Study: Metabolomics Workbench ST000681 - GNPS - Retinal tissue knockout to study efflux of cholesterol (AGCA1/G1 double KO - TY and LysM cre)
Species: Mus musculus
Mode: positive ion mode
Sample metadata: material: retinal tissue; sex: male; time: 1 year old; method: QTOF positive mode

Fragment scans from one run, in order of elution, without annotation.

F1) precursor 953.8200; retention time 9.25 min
184.072 [8] 205.084 [7] 279.158 [28] 640.629 [51] 675.664 [31] 679.615 [16] 680.622 [100] 683.638 [26] 762.613 [81] 953.812 [11].

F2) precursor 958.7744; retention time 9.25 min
279.158 [9] 301.141 [28] 640.630 [36] 675.665 [13] 679.614 [4] 680.622 [100] 683.631 [6] 762.606 [20] 953.814 [5] 958.773 [36].

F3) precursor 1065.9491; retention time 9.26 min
301.141 [26] 391.282 [9] 640.626 [18] 675.663 [7] 680.623 [100] 762.611 [9] 958.771 [31] 1065.940 [3].

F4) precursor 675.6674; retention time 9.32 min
360.353 [17] 640.629 [100] 675.668 [12].

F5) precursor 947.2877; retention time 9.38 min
59.062 [4] 355.071 [5] 429.090 [8] 906.261 [94] 906.710 [6] 906.802 [3] 947.288 [100].

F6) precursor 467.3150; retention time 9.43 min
59.064 [14] 95.090 [10] 131.083 [10] 135.119 [18] 147.114 [12] 181.089 [10] 197.080 [100] 251.126 [9] 307.170 [10] 435.300 [12].

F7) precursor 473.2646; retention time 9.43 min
59.062 [37] 135.120 [10] 161.131 [11] 197.080 [77] 215.184 [10] 231.103 [11] 269.112 [10] 467.244 [11] 467.316 [100] 473.270 [35].

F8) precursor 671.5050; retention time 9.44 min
197.081 [22] 393.304 [5] 467.313 [14] 473.270 [6] 473.365 [3] 603.447 [30] 603.536 [100] 603.605 [5] 671.510 [32].

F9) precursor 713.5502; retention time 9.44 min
197.080 [46] 411.348 [15] 439.381 [39] 467.415 [22] 473.255 [13] 495.439 [39] 603.439 [37] 603.538 [100] 671.503 [45] 713.554 [78].

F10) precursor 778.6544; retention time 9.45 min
197.081 [44] 439.377 [42] 495.443 [45] 603.538 [91] 671.507 [45] 712.652 [88] 713.552 [100] 713.653 [67] 743.623 [75] 778.663 [96].

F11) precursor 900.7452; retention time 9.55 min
413.265 [11] 555.478 [28] 579.538 [18] 601.520 [31] 664.634 [16] 699.498 [94] 699.592 [11] 699.670 [12] 883.722 [14] 900.747 [100].

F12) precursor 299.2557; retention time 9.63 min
130.938 [100] 152.032 [10] 153.013 [13] 187.001 [88] 187.130 [23] 205.009 [10] 205.986 [38] 243.064 [35] 281.256 [10] 299.254 [21].

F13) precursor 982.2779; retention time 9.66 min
299.062 [11] 413.268 [46] 429.091 [16] 503.111 [16] 603.535 [36] 651.539 [20] 792.564 [21] 803.547 [18] 980.285 [100] 982.280 [91].

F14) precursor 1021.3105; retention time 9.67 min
299.065 [10] 355.074 [9] 413.269 [26] 429.090 [11] 603.541 [20] 651.539 [11] 980.268 [78] 982.282 [100] 982.765 [14] 1021.299 [63].

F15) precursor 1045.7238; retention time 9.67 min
413.265 [3] 603.539 [3] 651.538 [2] 717.489 [3] 980.289 [15] 982.280 [21] 982.773 [3] 1021.314 [16] 1021.735 [39] 1045.734 [100].

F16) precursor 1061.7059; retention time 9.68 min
980.274 [5] 982.287 [7] 1021.313 [6] 1021.738 [13] 1045.734 [100] 1061.709 [14].

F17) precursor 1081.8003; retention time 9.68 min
980.293 [4] 982.290 [6] 1021.311 [5] 1021.731 [13] 1045.731 [100] 1061.706 [33] 1061.870 [31].

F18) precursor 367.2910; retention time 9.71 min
88.113 [100] 89.116 [36] 301.142 [28] 352.244 [5] 352.360 [11].

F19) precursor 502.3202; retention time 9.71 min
88.112 [6] 280.094 [6] 301.142 [63] 322.311 [14] 352.244 [6] 352.354 [18] 367.171 [5] 367.266 [100] 367.368 [20] 485.356 [8].

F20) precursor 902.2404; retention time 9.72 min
301.140 [31] 322.315 [11] 352.356 [15] 367.264 [88] 485.356 [12] 502.321 [11] 502.379 [29] 597.777 [20] 613.899 [18] 902.235 [100].

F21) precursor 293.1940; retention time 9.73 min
101.065 [41] 121.037 [27] 126.069 [23] 128.949 [28] 149.029 [100] 150.068 [15] 210.165 [18] 237.108 [47] 237.122 [22] 251.190 [29].

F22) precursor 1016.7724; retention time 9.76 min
413.267 [6] 467.419 [3] 478.390 [12] 495.448 [4] 523.476 [6] 621.490 [16] 623.501 [8] 740.684 [17] 966.763 [100] 1016.768 [12].

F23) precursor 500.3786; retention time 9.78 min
59.052 [8] 117.090 [4] 175.131 [17] 233.173 [9] 291.215 [4] 309.234 [2] 349.252 [4] 483.296 [2] 483.353 [61] 500.379 [100].

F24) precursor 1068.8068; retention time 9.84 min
579.531 [18] 694.540 [4] 695.504 [4] 723.532 [15] 885.683 [51] 1051.775 [2] 1068.803 [100].

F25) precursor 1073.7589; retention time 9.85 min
695.503 [4] 723.538 [12] 885.679 [16] 1068.802 [98] 1073.758 [100].

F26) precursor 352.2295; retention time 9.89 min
74.097 [100].

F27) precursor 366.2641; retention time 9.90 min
88.112 [100] 301.142 [48] 366.264 [16].

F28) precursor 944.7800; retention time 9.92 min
863.698 [7] 880.720 [13] 921.750 [100] 944.771 [15].

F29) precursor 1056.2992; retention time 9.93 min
355.071 [6] 429.088 [3] 973.732 [100] 1054.307 [26] 1056.299 [57].

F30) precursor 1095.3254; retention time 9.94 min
355.071 [5] 973.730 [70] 974.739 [6] 1054.300 [18] 1056.303 [100] 1056.851 [10] 1095.328 [46].

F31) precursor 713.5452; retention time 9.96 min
130.158 [100] 197.081 [11] 495.433 [4] 695.672 [3] 713.556 [26].

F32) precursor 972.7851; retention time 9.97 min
624.503 [2] 625.517 [4] 626.516 [5] 627.527 [5] 713.554 [10] 713.685 [21] 865.557 [3] 887.686 [2] 955.784 [3] 972.783 [100].

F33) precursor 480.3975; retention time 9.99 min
88.112 [100] 89.071 [4] 89.116 [40] 167.993 [53] 169.990 [4] 462.236 [14] 462.266 [5] 463.391 [4] 480.397 [60].

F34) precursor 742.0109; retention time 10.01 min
480.262 [10] 480.395 [11] 483.356 [9] 500.377 [23] 577.853 [22] 627.532 [10] 659.928 [8] 659.959 [3] 725.513 [3] 742.010 [100].

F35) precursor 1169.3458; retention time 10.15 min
355.069 [7] 429.088 [9] 891.256 [4] 996.808 [10] 1001.757 [61] 1128.321 [100] 1128.860 [4] 1169.345 [56].

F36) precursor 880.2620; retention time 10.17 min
547.474 [4] 549.486 [9] 551.505 [14] 573.485 [31] 575.502 [15] 601.523 [4] 695.506 [4] 829.743 [3] 846.757 [100] 880.260 [25].

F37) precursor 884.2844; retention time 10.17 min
579.823 [25] 580.828 [21] 581.831 [8] 611.875 [15] 612.880 [12] 846.757 [28] 880.259 [15] 880.515 [8] 880.740 [12] 884.285 [100].

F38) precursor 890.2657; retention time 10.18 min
579.821 [24] 580.829 [22] 581.834 [8] 611.880 [14] 612.887 [11] 846.756 [11] 880.258 [6] 880.748 [4] 884.286 [100] 884.772 [8].

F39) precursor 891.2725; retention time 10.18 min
579.823 [16] 580.829 [15] 581.837 [9] 611.880 [11] 612.884 [8] 846.755 [15] 880.254 [4] 880.756 [3] 884.284 [100].

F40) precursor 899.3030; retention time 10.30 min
549.489 [60] 551.504 [56] 552.507 [28] 577.520 [51] 578.523 [56] 625.518 [30] 626.521 [59] 822.758 [100] 882.766 [43] 899.311 [61].

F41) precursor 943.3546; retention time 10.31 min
551.504 [4] 552.510 [6] 577.518 [8] 578.524 [13] 625.519 [6] 626.525 [13] 882.763 [9] 899.309 [10] 899.792 [100] 943.355 [9].

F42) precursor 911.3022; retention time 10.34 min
577.519 [22] 606.847 [15] 607.853 [17] 608.858 [15] 609.865 [11] 610.870 [10] 611.874 [10] 625.518 [14] 898.790 [95] 911.311 [100].

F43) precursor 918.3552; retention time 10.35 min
611.933 [6] 612.885 [36] 613.891 [100] 614.899 [36] 615.524 [8] 615.896 [9] 915.426 [6] 918.352 [88].

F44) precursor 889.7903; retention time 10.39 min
551.503 [10] 575.498 [32] 577.516 [30] 601.519 [41] 603.535 [3] 857.758 [7] 874.787 [100] 889.798 [6].

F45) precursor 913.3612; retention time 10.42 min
601.521 [27] 603.537 [14] 608.861 [87] 609.867 [100] 610.873 [84] 611.881 [57] 612.886 [34] 613.893 [36] 883.772 [8] 900.806 [74].

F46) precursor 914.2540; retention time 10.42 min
608.864 [23] 609.868 [90] 610.874 [100] 611.880 [75] 612.887 [42] 613.893 [18] 614.896 [3] 911.408 [3].

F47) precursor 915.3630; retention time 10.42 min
609.870 [23] 610.874 [100] 611.880 [100] 612.886 [63] 613.892 [26] 614.898 [4].

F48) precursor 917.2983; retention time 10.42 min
610.875 [10] 611.881 [29] 612.886 [100] 613.892 [75] 614.898 [13] 914.425 [4] 915.336 [8].

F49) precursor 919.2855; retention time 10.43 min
611.883 [4] 612.887 [27] 613.892 [100] 614.895 [100] 615.903 [12] 916.422 [3] 917.348 [8].

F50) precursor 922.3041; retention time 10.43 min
612.885 [2] 613.893 [12] 614.897 [21] 615.901 [2] 616.901 [1] 633.861 [1] 634.865 [1] 919.351 [12] 922.302 [100].

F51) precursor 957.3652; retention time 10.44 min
59.063 [7] 605.549 [36] 623.505 [4] 649.521 [5] 651.535 [3] 922.304 [90] 933.802 [6] 937.271 [19] 950.823 [100] 957.370 [85].

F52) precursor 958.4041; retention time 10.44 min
59.063 [19] 605.555 [23] 629.546 [3] 677.555 [3] 922.305 [82] 933.809 [3] 937.269 [20] 950.824 [100].

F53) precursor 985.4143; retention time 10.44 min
922.302 [20] 937.286 [4] 950.814 [26] 957.367 [31] 957.783 [13] 958.378 [100] 958.784 [9] 985.417 [4].

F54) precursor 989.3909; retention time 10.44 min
605.556 [5] 922.309 [19] 937.278 [3] 950.822 [25] 957.369 [32] 957.791 [13] 958.376 [100] 958.788 [7] 985.411 [12] 985.738 [4].

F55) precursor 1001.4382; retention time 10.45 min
922.305 [17] 950.825 [23] 957.365 [28] 957.781 [8] 958.375 [100] 985.420 [14] 985.756 [7] 989.418 [40] 989.723 [13] 1001.443 [7].

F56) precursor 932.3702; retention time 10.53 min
627.907 [3] 924.806 [15] 929.762 [100] 932.374 [15].

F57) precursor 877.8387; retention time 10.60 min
369.352 [12] 575.502 [27] 576.507 [50] 577.518 [51] 578.523 [100] 579.535 [24] 580.539 [78] 603.535 [39] 604.538 [92] 695.574 [89].

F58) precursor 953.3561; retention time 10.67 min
311.240 [5] 607.568 [41] 608.571 [64] 651.536 [14] 652.536 [28] 907.775 [100] 936.815 [13] 946.390 [28] 946.788 [12] 953.359 [65].

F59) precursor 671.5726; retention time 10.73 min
303.231 [3] 369.352 [100] 666.619 [24] 671.573 [76].

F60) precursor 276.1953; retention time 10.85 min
149.023 [100] 163.976 [6] 164.072 [4] 176.023 [5] 177.128 [5] 181.980 [7] 205.011 [14] 206.989 [7] 234.186 [22] 276.193 [23].
